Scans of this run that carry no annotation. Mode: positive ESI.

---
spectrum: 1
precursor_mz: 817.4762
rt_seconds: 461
m_z: [97.1131, 148.0838, 246.9002, 265.0258, 275.9467, 286.2054, 292.8931, 360.3364, 363.2320, 371.1827, 378.3372, 485.2649, 487.5687, 490.8698, 523.2459, 537.4247, 604.7047, 611.1470, 631.3486, 651.3961, 683.2039, 691.1748, 711.4585, 722.9324, 752.3129, 766.6573, 768.5374, 773.4551, 774.5347, 806.3341, 809.3940, 813.5285, 814.5242, 815.4759, 815.5677, 817.4733]
RelativeIntensity: [13, 12, 19, 14, 12, 14, 14, 14, 15, 13, 13, 29, 12, 12, 12, 13, 12, 12, 14, 14, 13, 17, 13, 13, 12, 14, 14, 16, 12, 13, 13, 15, 19, 21, 13, 999]

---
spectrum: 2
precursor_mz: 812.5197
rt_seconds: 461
m_z: [105.0362, 149.0593, 149.1294, 180.0853, 181.0801, 182.1098, 194.0898, 199.0897, 222.1567, 226.9592, 288.9253, 360.8843, 369.1803, 381.2141, 383.1203, 384.2780, 392.8726, 421.3033, 422.2228, 469.2794, 485.2453, 492.8293, 513.9969, 539.1838, 608.3951, 690.4739, 730.5126, 746.4275, 746.8353, 764.8235, 770.7457, 771.2209, 808.8620, 809.5361, 810.4588, 812.5137]
RelativeIntensity: [279, 709, 285, 372, 308, 238, 215, 256, 285, 279, 244, 250, 232, 232, 215, 302, 226, 279, 232, 273, 302, 226, 244, 238, 285, 308, 232, 273, 226, 238, 221, 279, 238, 366, 221, 999]

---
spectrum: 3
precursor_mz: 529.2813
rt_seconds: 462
m_z: [124.9911, 142.9334, 158.9709, 190.1703, 214.1785, 239.1480, 243.1748, 298.2680, 333.2810, 356.9336, 359.2533, 376.2108, 392.8728, 409.3119, 441.2882, 443.2258, 449.3799, 450.3302, 450.3863, 450.4865, 452.8972, 456.2150, 466.0349, 466.0779, 490.8392, 501.2413, 508.8484, 509.2210, 511.4396, 514.9536, 517.3091, 526.2914, 527.2577, 527.3303, 527.4013, 529.2787]
RelativeIntensity: [37, 65, 31, 31, 41, 117, 28, 33, 34, 29, 30, 30, 38, 30, 29, 34, 107, 29, 33, 28, 29, 30, 30, 35, 32, 32, 32, 34, 30, 28, 35, 30, 31, 41, 59, 999]

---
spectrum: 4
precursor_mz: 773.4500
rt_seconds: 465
m_z: [149.0580, 153.1067, 155.1028, 158.9661, 218.9174, 220.9282, 226.9543, 231.1981, 234.1973, 281.1406, 311.2454, 362.9280, 367.3008, 413.2417, 426.2594, 447.8916, 461.8932, 483.8706, 485.2516, 498.9010, 522.0848, 523.1494, 540.2426, 550.5540, 597.4036, 603.8671, 634.1106, 643.7836, 651.4110, 701.7822, 706.9474, 723.1452, 769.5092, 770.5038, 771.4835, 773.4443]
RelativeIntensity: [16, 11, 9, 11, 10, 9, 10, 19, 9, 11, 9, 10, 10, 13, 10, 9, 9, 9, 19, 9, 9, 10, 11, 10, 10, 10, 11, 13, 10, 10, 13, 10, 27, 17, 14, 999]

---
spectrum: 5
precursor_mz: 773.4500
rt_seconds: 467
m_z: [115.1155, 137.0929, 149.0617, 152.0619, 158.9653, 171.0649, 171.1013, 220.9387, 259.0464, 259.1073, 291.1613, 331.2196, 367.1022, 377.2603, 409.0328, 430.9156, 467.5425, 485.2439, 515.1597, 523.2764, 530.2852, 568.2880, 569.2704, 573.3037, 581.0296, 597.3656, 619.2995, 651.4096, 696.9084, 699.7692, 705.1257, 709.7856, 764.2493, 769.4916, 770.4797, 773.4416]
RelativeIntensity: [13, 13, 36, 13, 13, 12, 12, 13, 13, 16, 14, 14, 14, 14, 13, 15, 14, 21, 13, 14, 14, 13, 13, 20, 15, 14, 15, 19, 15, 18, 13, 15, 13, 33, 25, 999]

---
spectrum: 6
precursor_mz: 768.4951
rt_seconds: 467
m_z: [105.0339, 149.0591, 150.0441, 150.0616, 155.0729, 158.9729, 197.0978, 205.0864, 226.9489, 277.2184, 355.0813, 397.2343, 420.8816, 424.9002, 441.2250, 462.0938, 468.1667, 485.3158, 488.2091, 493.8756, 498.9034, 529.2774, 566.8894, 568.2988, 587.3063, 587.3448, 603.2017, 617.4734, 629.1138, 659.3110, 710.6925, 734.4531, 750.3234, 765.5433, 766.2200, 768.4851]
RelativeIntensity: [496, 999, 318, 296, 281, 266, 311, 385, 496, 289, 437, 259, 274, 303, 303, 459, 318, 296, 311, 318, 296, 548, 377, 326, 326, 266, 385, 259, 259, 281, 266, 289, 266, 281, 348, 422]

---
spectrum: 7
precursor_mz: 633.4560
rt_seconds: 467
m_z: [96.0431, 97.0265, 99.0442, 109.0277, 126.0519, 144.0627, 145.0671, 172.0606, 198.1819, 216.1904, 285.2056, 294.2459, 316.0204, 322.2309, 332.2635, 338.2655, 351.2734, 355.2576, 390.2805, 399.2883, 441.1071, 442.3074, 486.2457, 492.3290, 503.3492, 528.2775, 529.2659, 536.3259, 554.2859, 567.2944, 570.7290, 573.3116, 613.4728, 614.4786, 631.4926, 633.4536]
RelativeIntensity: [91, 93, 87, 97, 97, 161, 87, 97, 85, 78, 78, 93, 89, 99, 89, 85, 91, 99, 107, 87, 93, 89, 78, 200, 103, 109, 87, 83, 80, 128, 99, 95, 405, 244, 132, 999]

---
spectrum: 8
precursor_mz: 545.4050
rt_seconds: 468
m_z: [133.0963, 162.9723, 167.0649, 207.2496, 218.0556, 226.0320, 238.0349, 253.0761, 268.1250, 270.2669, 284.1584, 313.2781, 333.3530, 345.9096, 373.2823, 396.8383, 401.2109, 415.4089, 416.2489, 449.3790, 463.2672, 466.4035, 479.2506, 512.8188, 543.2740, 543.3405, 545.4018]
RelativeIntensity: [61, 83, 70, 67, 45, 58, 91, 52, 78, 53, 52, 46, 55, 60, 71, 56, 77, 61, 53, 42, 51, 46, 48, 63, 52, 102, 999]

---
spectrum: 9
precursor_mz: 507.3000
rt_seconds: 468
m_z: [97.0855, 126.9855, 185.1270, 213.0392, 214.1764, 220.9390, 270.2505, 287.2496, 298.2743, 307.2177, 320.2517, 332.2784, 336.2259, 346.7836, 357.1397, 377.4308, 392.9273, 399.1726, 407.6701, 413.1893, 426.8103, 426.8678, 427.3385, 428.3406, 429.3403, 465.1537, 503.0597, 505.2681, 505.3471]
RelativeIntensity: [48, 52, 48, 67, 42, 60, 54, 67, 59, 44, 53, 43, 47, 43, 42, 48, 50, 53, 53, 40, 48, 43, 999, 363, 81, 43, 44, 43, 348]

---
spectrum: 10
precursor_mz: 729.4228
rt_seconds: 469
m_z: [136.0558, 149.0607, 150.0613, 151.0649, 199.1315, 226.9502, 231.1073, 249.1626, 292.0961, 313.2709, 369.2714, 379.3274, 405.3549, 429.2309, 449.7635, 515.1240, 541.2874, 555.3176, 575.2977, 591.2502, 597.2657, 602.9481, 627.2091, 660.8198, 666.4743, 667.1115, 674.8281, 683.7593, 685.4099, 695.3915, 697.7130, 703.4067, 708.2761, 725.4549, 727.4688, 729.4177]
RelativeIntensity: [9, 26, 9, 15, 9, 13, 10, 8, 8, 10, 13, 8, 8, 9, 10, 8, 8, 8, 14, 15, 11, 9, 10, 8, 8, 9, 9, 9, 8, 12, 8, 10, 9, 16, 9, 999]

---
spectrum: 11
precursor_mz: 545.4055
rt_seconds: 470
m_z: [164.9811, 166.9980, 201.0400, 222.9370, 255.1602, 272.0789, 304.1454, 319.1344, 326.2121, 329.2346, 350.1974, 369.1835, 373.2654, 388.1686, 397.2703, 399.2202, 405.3709, 421.3393, 450.4094, 451.1614, 457.2261, 457.3580, 464.8446, 483.3560, 486.2444, 488.9617, 491.4290, 498.5971, 538.7347, 543.2961, 543.3839, 545.4016]
RelativeIntensity: [29, 35, 47, 47, 37, 39, 37, 36, 36, 48, 43, 37, 39, 55, 38, 35, 40, 34, 37, 36, 43, 36, 35, 39, 31, 33, 51, 36, 41, 38, 52, 999]

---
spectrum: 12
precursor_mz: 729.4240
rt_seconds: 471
m_z: [88.9122, 150.0711, 155.0632, 226.9634, 245.0803, 259.0852, 267.1346, 287.9043, 311.2596, 330.6516, 348.1449, 360.2188, 362.9319, 372.1720, 392.1798, 415.6766, 456.3331, 466.5496, 474.4661, 479.2505, 487.2472, 490.3842, 503.2962, 529.4496, 597.4846, 607.3792, 658.3259, 658.8060, 700.6810, 711.4203, 712.0096, 713.8640, 725.3036, 725.4664, 727.4542, 729.4168]
RelativeIntensity: [7, 7, 6, 13, 8, 7, 7, 7, 8, 7, 6, 7, 8, 9, 8, 7, 9, 8, 6, 7, 7, 7, 7, 6, 7, 13, 7, 7, 8, 7, 8, 6, 8, 14, 9, 999]

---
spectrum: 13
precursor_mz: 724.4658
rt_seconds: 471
m_z: [149.0600, 149.1267, 151.0136, 155.0830, 175.1495, 183.1207, 220.9271, 226.9544, 233.1886, 234.1882, 315.1756, 374.3365, 387.2479, 414.6589, 436.8090, 442.0443, 485.3953, 521.6031, 527.3820, 547.3929, 548.3943, 562.4733, 563.4082, 573.3020, 591.2411, 594.3691, 599.3816, 614.7377, 646.3766, 653.4639, 707.2809, 707.4344, 714.4756, 720.2105, 721.4635, 724.4644]
RelativeIntensity: [759, 197, 143, 186, 129, 140, 175, 147, 154, 158, 143, 129, 129, 186, 158, 125, 136, 168, 161, 147, 140, 183, 132, 190, 168, 158, 154, 158, 168, 140, 129, 143, 132, 150, 186, 999]

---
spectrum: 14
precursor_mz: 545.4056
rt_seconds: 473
m_z: [119.0887, 135.0550, 140.0399, 142.9352, 163.0740, 232.0917, 258.8931, 263.1340, 277.2471, 293.9154, 300.1746, 305.1398, 330.1454, 338.2433, 394.3251, 397.1675, 403.2465, 423.9497, 429.8334, 448.1194, 449.3714, 451.4831, 463.2674, 471.1734, 489.4991, 490.4770, 498.3221, 507.5045, 509.2247, 528.6809, 543.3595, 543.5541, 545.4019]
RelativeIntensity: [46, 32, 36, 31, 33, 40, 36, 55, 36, 40, 37, 33, 42, 49, 35, 41, 39, 37, 37, 33, 62, 47, 35, 32, 36, 38, 39, 57, 46, 36, 545, 40, 999]

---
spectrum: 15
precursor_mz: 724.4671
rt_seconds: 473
m_z: [124.0361, 139.1113, 149.0577, 150.0614, 165.0929, 192.0573, 203.1818, 227.0984, 319.3159, 325.1601, 327.1871, 338.0895, 394.2926, 405.3031, 423.0856, 423.3435, 432.9084, 441.2834, 442.2914, 465.1668, 467.3239, 468.3784, 479.2682, 487.8890, 497.3319, 513.3669, 520.8174, 527.4142, 528.3881, 573.2972, 586.8492, 607.1583, 683.7858, 722.4359, 722.4972, 724.4598]
RelativeIntensity: [455, 522, 988, 488, 588, 422, 522, 444, 488, 411, 555, 577, 477, 466, 466, 411, 422, 477, 577, 433, 488, 511, 433, 488, 533, 599, 444, 544, 555, 999, 522, 522, 455, 621, 433, 477]

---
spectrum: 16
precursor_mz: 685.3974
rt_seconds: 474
m_z: [142.9395, 149.0538, 190.1562, 214.9255, 220.9448, 228.1371, 288.9212, 292.0942, 331.2593, 347.1505, 359.2110, 405.2187, 414.8736, 417.2360, 418.8187, 435.1884, 478.3230, 479.2199, 485.1585, 485.2856, 529.2755, 544.8768, 573.2853, 598.7385, 600.2003, 605.4037, 617.3146, 617.4988, 618.3496, 620.4000, 620.9651, 648.6957, 653.4180, 665.4575, 678.9493, 685.3909]
RelativeIntensity: [25, 23, 21, 21, 25, 25, 27, 25, 24, 25, 32, 21, 29, 25, 23, 33, 25, 28, 27, 27, 39, 26, 26, 23, 22, 27, 29, 24, 26, 22, 25, 40, 22, 22, 26, 999]

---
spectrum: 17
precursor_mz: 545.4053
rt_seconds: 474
m_z: [192.0875, 227.9537, 228.0980, 263.1238, 271.9772, 281.1406, 308.1497, 338.9204, 340.0901, 410.7455, 420.8329, 434.7194, 442.4878, 449.2825, 457.2262, 457.3368, 460.7263, 467.4037, 477.2094, 477.2529, 479.1459, 486.7640, 487.3657, 493.2483, 502.2029, 511.3687, 513.3461, 520.7580, 537.6868, 539.6081, 539.8346, 540.0288, 542.4779, 543.3555, 543.4564, 545.4012]
RelativeIntensity: [59, 56, 55, 69, 56, 72, 60, 66, 67, 55, 59, 53, 53, 56, 58, 55, 59, 53, 53, 66, 52, 53, 66, 51, 53, 52, 58, 52, 77, 66, 59, 60, 60, 423, 56, 999]

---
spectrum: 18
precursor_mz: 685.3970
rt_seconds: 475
m_z: [119.0864, 149.0596, 150.0638, 161.1028, 173.0568, 187.0318, 200.9583, 211.1497, 227.1223, 231.0741, 243.1172, 246.0785, 251.1014, 266.9240, 278.0694, 319.1506, 336.1237, 339.1624, 357.2036, 394.3380, 395.3135, 407.1640, 417.9112, 421.8625, 440.3431, 454.3246, 507.6899, 552.3861, 563.3522, 597.3275, 650.1159, 664.4109, 666.2280, 676.8511, 680.7708, 685.3899]
RelativeIntensity: [8, 16, 7, 7, 10, 8, 7, 9, 12, 9, 8, 7, 7, 10, 7, 8, 8, 7, 8, 7, 7, 11, 7, 7, 7, 8, 7, 8, 9, 8, 7, 7, 7, 8, 8, 999]

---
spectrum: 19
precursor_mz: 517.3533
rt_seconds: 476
m_z: [107.9666, 227.1133, 235.1362, 246.8468, 278.8265, 287.0203, 287.0877, 297.9926, 303.2266, 312.2399, 352.3160, 372.7943, 388.8748, 391.8315, 392.3161, 396.2795, 404.2540, 410.2900, 427.3038, 469.7919, 479.2384, 480.2379, 483.3151, 488.9796, 503.3142, 504.9540, 515.2701, 515.3564, 517.3486]
RelativeIntensity: [52, 48, 57, 57, 44, 54, 51, 53, 46, 49, 51, 51, 44, 52, 51, 47, 44, 52, 49, 48, 52, 41, 62, 49, 81, 73, 63, 255, 999]

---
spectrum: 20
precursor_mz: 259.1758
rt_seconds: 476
m_z: [117.0689, 139.0534, 145.0153, 145.0361, 145.0960, 151.9836, 152.9886, 161.0652, 161.9628, 162.9698, 171.0313, 178.9998, 188.9179, 189.0421, 192.0379, 198.1639, 225.1861, 233.0679, 235.0569, 251.0825, 252.0926, 257.2148, 257.2658, 259.1732]
RelativeIntensity: [65, 195, 103, 52, 62, 56, 55, 223, 43, 43, 53, 52, 59, 126, 49, 46, 48, 85, 55, 49, 58, 49, 44, 999]

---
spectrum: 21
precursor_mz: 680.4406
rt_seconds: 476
m_z: [103.0549, 121.0628, 123.1180, 149.0578, 150.0612, 165.0902, 210.1215, 233.1904, 234.1943, 246.0876, 270.2440, 277.2108, 300.0504, 305.2120, 311.9270, 323.1428, 372.3372, 382.2322, 394.3324, 395.3343, 396.3487, 425.1058, 469.0073, 484.1992, 490.3799, 600.7320, 646.8878, 657.4175, 659.4140, 663.4230, 676.3491, 677.4914, 678.4354, 678.4711, 678.8303, 680.4380]
RelativeIntensity: [192, 125, 153, 999, 333, 184, 153, 200, 215, 161, 172, 188, 176, 176, 172, 161, 172, 192, 286, 278, 153, 161, 153, 137, 157, 180, 157, 165, 141, 282, 172, 231, 157, 274, 157, 713]

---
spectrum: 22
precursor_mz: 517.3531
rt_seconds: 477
m_z: [100.9607, 141.0969, 155.8646, 164.0206, 214.1153, 223.1154, 226.9479, 235.1293, 278.1623, 288.8099, 293.1311, 306.0539, 314.2404, 329.2131, 365.0467, 373.2824, 377.2337, 392.2925, 394.3274, 403.2823, 409.3795, 411.1934, 414.3105, 428.3103, 456.3034, 457.2902, 460.2952, 471.3330, 472.4786, 473.3109, 496.8615, 507.5151, 513.7341, 515.3127, 515.3538, 517.3483]
RelativeIntensity: [89, 70, 56, 55, 59, 62, 58, 77, 74, 49, 58, 60, 60, 49, 55, 77, 54, 63, 75, 69, 80, 51, 48, 56, 48, 60, 65, 49, 52, 69, 71, 56, 49, 107, 158, 999]

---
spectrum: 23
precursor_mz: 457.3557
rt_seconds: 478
m_z: [457.3518, 457.7469]
RelativeIntensity: [999, 8]

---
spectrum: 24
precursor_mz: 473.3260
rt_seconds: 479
m_z: [174.9521, 241.1769, 259.1718, 262.2209, 270.9577, 280.0640, 292.8995, 346.2733, 346.3021, 360.3020, 360.8915, 362.2083, 371.1862, 382.2378, 387.1541, 393.2825, 394.2618, 394.3287, 395.3334, 428.7366, 471.3282, 471.3757, 473.3236]
RelativeIntensity: [60, 69, 72, 75, 52, 72, 58, 148, 70, 60, 57, 60, 97, 84, 55, 57, 52, 69, 54, 52, 96, 117, 999]

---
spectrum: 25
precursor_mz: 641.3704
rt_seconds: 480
m_z: [140.0801, 142.9326, 149.0627, 157.0971, 172.0506, 215.0676, 216.0681, 231.0578, 234.0454, 245.0900, 260.1020, 269.1431, 275.0852, 279.1992, 303.1369, 319.1101, 322.0980, 326.0833, 329.2352, 347.1400, 362.9325, 363.1462, 372.6987, 420.9031, 436.1861, 442.8738, 473.2236, 473.6869, 519.3292, 520.3371, 520.4184, 529.2372, 540.6866, 563.3997, 573.3060, 641.3666]
RelativeIntensity: [13, 12, 18, 12, 15, 16, 14, 19, 12, 16, 13, 12, 13, 12, 12, 15, 21, 14, 13, 11, 13, 14, 18, 14, 13, 12, 13, 11, 22, 14, 13, 23, 14, 12, 15, 999]

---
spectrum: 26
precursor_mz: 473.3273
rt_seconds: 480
m_z: [91.0548, 186.1386, 198.9606, 211.1456, 251.0450, 269.9566, 309.1711, 312.8842, 321.1182, 346.2690, 347.2695, 363.1903, 375.8672, 382.2444, 382.7426, 394.3295, 410.9721, 429.2843, 432.0150, 455.7219, 456.3466, 457.3163, 471.3367, 471.4633, 473.3223]
RelativeIntensity: [59, 56, 55, 54, 67, 56, 56, 59, 64, 61, 70, 64, 55, 165, 85, 104, 62, 48, 67, 54, 54, 59, 187, 74, 999]

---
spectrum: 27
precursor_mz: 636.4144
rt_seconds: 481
m_z: [105.0321, 107.0876, 149.0614, 158.9663, 165.1313, 226.9503, 227.1166, 233.1846, 257.2214, 260.0987, 261.1267, 263.1245, 285.9327, 290.1578, 299.9611, 314.2654, 318.2006, 319.1186, 324.0095, 329.2459, 333.3243, 334.2478, 362.9247, 381.1712, 405.2994, 430.9053, 498.9401, 507.2511, 509.2565, 543.2576, 566.1045, 615.3948, 617.2920, 632.8444, 633.4086, 636.4099]
RelativeIntensity: [317, 189, 574, 225, 209, 285, 156, 169, 156, 160, 205, 173, 180, 165, 173, 160, 177, 209, 156, 185, 201, 169, 225, 160, 156, 180, 156, 169, 213, 180, 156, 233, 197, 209, 425, 999]

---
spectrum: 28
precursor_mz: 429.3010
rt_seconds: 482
m_z: [226.9513, 227.9481, 237.1671, 285.2567, 285.9529, 294.9468, 302.1467, 310.2847, 323.8232, 350.8798, 361.1940, 371.1366, 389.0479, 394.1752, 414.3839, 425.2458, 427.1438, 427.2517, 427.3041, 427.7404, 429.2950]
RelativeIntensity: [52, 66, 70, 101, 65, 70, 65, 65, 90, 68, 53, 70, 72, 74, 76, 100, 66, 159, 164, 77, 999]

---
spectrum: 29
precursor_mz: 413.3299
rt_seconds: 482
m_z: [413.3258, 413.7030]
RelativeIntensity: [999, 6]

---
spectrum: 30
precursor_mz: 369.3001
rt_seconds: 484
m_z: [48.9933, 105.0686, 106.0850, 158.8551, 162.8858, 171.7868, 172.1704, 177.0432, 199.0360, 215.0422, 218.9936, 232.1916, 232.9260, 251.0414, 255.2365, 268.3009, 274.1772, 288.2824, 310.3017, 311.2964, 327.2294, 328.2306, 329.2310, 329.3971, 330.6515, 338.2759, 345.2407, 346.2426, 353.2615, 354.3371, 367.1521, 367.3385, 369.2975]
RelativeIntensity: [20, 15, 65, 14, 21, 14, 13, 15, 20, 16, 19, 17, 14, 15, 13, 17, 14, 14, 17, 25, 247, 78, 25, 15, 14, 17, 113, 14, 14, 29, 17, 14, 999]

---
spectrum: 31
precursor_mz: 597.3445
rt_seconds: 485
m_z: [149.0587, 158.9656, 187.0463, 188.1038, 215.0715, 216.0766, 220.9450, 226.9529, 230.7476, 243.9384, 246.0845, 261.1136, 283.1698, 288.9284, 297.1104, 349.2264, 363.1709, 406.9594, 426.9091, 466.2361, 468.1674, 483.3720, 494.4647, 515.4091, 516.7019, 529.2733, 530.2972, 559.8384, 561.3320, 562.8654, 578.5771, 594.0298, 594.8740, 595.0197, 595.3986, 597.3398]
RelativeIntensity: [29, 25, 28, 25, 27, 22, 23, 21, 23, 31, 27, 23, 24, 21, 21, 25, 26, 22, 23, 29, 21, 28, 24, 32, 23, 43, 21, 30, 28, 22, 26, 37, 24, 25, 35, 999]

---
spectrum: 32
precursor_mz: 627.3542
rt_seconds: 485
m_z: [113.0074, 130.1649, 135.0064, 144.0671, 158.9631, 168.0670, 189.0247, 190.9694, 222.0289, 223.2106, 240.8958, 247.0407, 247.2034, 248.9677, 288.9226, 319.1808, 325.2634, 326.2662, 329.1229, 420.8904, 468.3956, 474.2279, 475.2834, 521.3443, 526.3818, 529.2941, 541.8527, 562.4169, 597.3665, 624.0091, 624.3799, 624.4516, 624.8544, 625.3856, 625.4565, 627.3472]
RelativeIntensity: [50, 71, 56, 78, 64, 66, 60, 59, 63, 56, 56, 56, 60, 73, 87, 54, 106, 51, 57, 54, 56, 56, 54, 59, 60, 64, 51, 53, 56, 63, 87, 60, 91, 144, 67, 999]

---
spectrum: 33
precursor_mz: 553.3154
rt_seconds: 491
m_z: [117.0904, 132.0605, 135.0502, 177.1196, 196.1018, 235.1697, 259.0946, 260.0725, 270.2406, 287.1752, 290.9307, 298.2707, 325.2710, 350.8941, 355.2016, 376.3187, 413.3185, 420.2819, 431.1046, 453.4001, 454.8844, 455.3259, 471.3622, 475.2985, 485.2741, 488.3766, 495.3603, 496.7325, 511.2740, 517.3394, 525.3676, 527.3876, 534.7512, 547.7139, 551.6237, 553.3138]
RelativeIntensity: [52, 73, 46, 79, 57, 64, 55, 48, 54, 57, 55, 63, 48, 52, 51, 97, 75, 58, 47, 47, 52, 51, 329, 51, 52, 47, 48, 52, 70, 51, 58, 95, 54, 53, 59, 999]

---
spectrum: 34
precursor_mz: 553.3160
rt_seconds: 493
m_z: [144.0767, 152.0695, 163.1426, 173.0752, 187.0164, 197.0926, 220.0990, 222.1565, 226.9551, 231.0652, 252.1780, 301.1823, 303.1194, 307.8496, 322.1350, 335.8722, 352.8992, 387.1620, 389.3422, 418.8805, 427.3081, 471.3620, 472.3554, 482.8430, 504.4088, 507.7888, 513.2429, 525.3562, 530.7971, 530.9988, 544.3062, 547.3048, 550.3500, 550.8721, 551.3569, 553.3118]
RelativeIntensity: [76, 85, 62, 56, 56, 73, 60, 67, 56, 55, 56, 63, 63, 59, 95, 77, 63, 81, 59, 104, 56, 302, 97, 60, 56, 64, 57, 92, 78, 64, 63, 56, 57, 78, 130, 999]

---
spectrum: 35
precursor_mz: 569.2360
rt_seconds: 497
m_z: [135.0502, 145.0168, 149.1291, 158.9597, 189.1668, 195.2139, 198.1106, 226.9557, 240.0284, 263.1238, 294.9361, 317.1679, 329.2995, 362.9267, 376.3180, 379.1336, 403.2501, 422.1443, 430.9095, 444.3147, 453.3438, 456.3797, 479.3244, 486.8781, 487.3305, 499.2638, 501.3638, 507.8376, 526.2718, 542.2599, 549.0421, 565.5876, 566.3682, 567.3021, 567.3422, 569.2320]
RelativeIntensity: [85, 63, 67, 72, 63, 93, 74, 162, 75, 71, 61, 71, 80, 190, 71, 84, 67, 75, 117, 69, 74, 59, 71, 64, 61, 59, 58, 61, 61, 58, 92, 75, 58, 71, 58, 999]

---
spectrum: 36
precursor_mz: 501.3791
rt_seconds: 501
m_z: [153.0698, 158.9605, 177.1223, 184.8806, 193.1093, 206.0910, 210.9848, 226.9468, 294.9293, 306.1896, 307.1270, 336.3280, 347.8962, 350.8905, 359.1620, 369.1919, 374.7024, 387.2205, 390.3020, 397.1781, 398.2030, 405.2628, 421.1678, 430.8156, 431.1778, 437.1875, 442.8563, 452.7522, 455.3346, 457.1964, 472.8549, 480.7721, 483.1880, 494.2211, 499.2732, 501.3748]
RelativeIntensity: [61, 49, 46, 63, 49, 57, 53, 157, 48, 48, 53, 57, 55, 57, 57, 53, 49, 54, 92, 58, 53, 50, 67, 49, 48, 61, 48, 48, 58, 52, 54, 53, 50, 53, 95, 999]

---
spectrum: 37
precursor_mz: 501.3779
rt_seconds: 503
m_z: [133.0987, 148.9373, 158.9620, 161.0622, 163.1071, 175.0759, 195.1224, 226.9538, 227.9660, 279.1989, 302.1021, 315.1514, 334.1967, 363.2014, 364.1425, 378.3324, 391.3039, 395.3335, 405.2391, 421.3278, 431.1582, 437.1884, 437.2420, 438.7538, 443.2630, 456.2144, 464.2532, 470.7848, 476.9491, 498.5888, 498.9266, 499.2669, 499.3374, 499.3819, 499.4690, 501.3756]
RelativeIntensity: [54, 70, 66, 54, 70, 78, 58, 135, 66, 87, 55, 67, 64, 52, 52, 82, 69, 58, 52, 64, 82, 70, 67, 58, 66, 57, 93, 61, 57, 60, 54, 55, 57, 115, 64, 999]

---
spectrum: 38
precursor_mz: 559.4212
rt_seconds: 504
m_z: [95.0842, 135.1221, 158.9641, 164.7964, 173.1328, 220.9316, 226.9426, 229.0580, 274.2204, 288.9213, 289.9239, 297.1689, 338.9244, 347.2361, 350.8983, 354.1152, 357.1437, 359.1472, 423.0776, 430.9152, 453.2397, 493.2488, 495.3504, 505.7864, 544.2969, 555.6215, 556.2753, 557.3770, 559.4197]
RelativeIntensity: [70, 59, 43, 61, 64, 96, 68, 64, 52, 135, 58, 72, 67, 52, 65, 68, 55, 68, 59, 59, 67, 74, 53, 65, 80, 53, 62, 169, 999]

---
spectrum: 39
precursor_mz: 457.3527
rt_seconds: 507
m_z: [201.0994, 229.1453, 243.0969, 256.9086, 261.9279, 266.9274, 283.2502, 286.2287, 299.1894, 313.3065, 314.8582, 324.8875, 332.1045, 337.1049, 341.2327, 353.1160, 373.2211, 375.8630, 377.8758, 392.8723, 396.1411, 405.7280, 416.2654, 441.3587, 453.0702, 454.3206, 454.8043, 455.3285, 457.3482]
RelativeIntensity: [48, 50, 46, 60, 46, 46, 42, 41, 55, 54, 44, 50, 42, 51, 47, 41, 44, 47, 47, 70, 41, 50, 47, 59, 61, 53, 64, 51, 999]

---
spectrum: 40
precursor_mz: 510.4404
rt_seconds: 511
m_z: [139.1110, 162.9060, 172.0344, 177.1141, 197.0782, 208.9919, 221.1355, 227.2089, 283.1713, 288.9288, 304.9126, 309.3206, 323.7543, 332.8767, 335.1935, 343.1240, 343.3120, 354.3354, 410.3821, 423.2158, 436.1515, 441.2407, 450.3708, 451.3976, 455.6823, 457.2511, 468.2612, 474.0927, 479.7727, 493.4082, 494.4134, 495.4174, 508.3324, 508.5810, 508.8511, 510.4354]
RelativeIntensity: [263, 263, 247, 247, 215, 204, 247, 215, 333, 478, 226, 263, 204, 295, 317, 204, 322, 258, 220, 258, 338, 236, 236, 226, 274, 274, 210, 279, 279, 999, 623, 365, 408, 795, 236, 446]

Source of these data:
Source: Cyanobacteria
Acquired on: maXis
Preparation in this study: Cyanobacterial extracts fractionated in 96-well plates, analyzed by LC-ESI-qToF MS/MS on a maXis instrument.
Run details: method: LC-ESI-qToF MS/MS, maXis
Project: Cyanobacteria
MassIVE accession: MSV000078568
